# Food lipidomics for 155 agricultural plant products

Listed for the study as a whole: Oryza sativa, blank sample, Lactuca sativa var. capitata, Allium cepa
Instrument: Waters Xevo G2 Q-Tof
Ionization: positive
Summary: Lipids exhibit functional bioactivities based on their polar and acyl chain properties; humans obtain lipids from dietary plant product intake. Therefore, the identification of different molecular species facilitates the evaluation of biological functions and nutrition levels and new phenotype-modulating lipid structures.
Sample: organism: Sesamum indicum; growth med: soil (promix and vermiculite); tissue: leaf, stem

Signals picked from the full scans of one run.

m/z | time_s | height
583.4183 | 101 | 1.1e3
149.0252 | 101 | 4.6e2
171.1503 | 101 | 6.1e2
181.1605 | 101 | 3.6e2
207.1757 | 101 | 3.7e2
556.3074 | 101 | 5.4e2
188.9580 | 101 | 5.4e2
967.6901 | 101 | 4.6e2
391.2882 | 101 | 4.2e2
521.3363 | 102 | 7.3e2
249.1854 | 102 | 4.1e2
228.2326 | 102 | 6.1e2
189.1654 | 102 | 3.8e2
504.4060 | 102 | 3.1e2
968.7036 | 102 | 4.8e2
438.3472 | 102 | 3.8e2
633.4162 | 102 | 2.9e2
583.4103 | 103 | 1.2e3
521.3407 | 103 | 1.0e3
491.3893 | 103 | 1.5e3
599.4055 | 103 | 7.6e2
615.4080 | 103 | 3.5e2
302.3062 | 103 | 4.4e2
602.4243 | 103 | 4.9e2
618.4079 | 103 | 3.9e2
536.3692 | 103 | 3.2e2
478.2911 | 104 | 7.5e2
967.6980 | 104 | 7.1e2
617.4241 | 104 | 5.6e2
170.1286 | 104 | 5.0e2
618.4389 | 104 | 4.6e2
492.3995 | 104 | 4.0e2
221.1534 | 104 | 3.9e2
205.1551 | 104 | 8.0e2
199.1751 | 104 | 3.9e2
635.4265 | 104 | 3.7e2
456.3497 | 104 | 1.2e3
583.4161 | 104 | 8.0e2
207.1741 | 104 | 7.9e2
672.4273 | 104 | 7.7e2
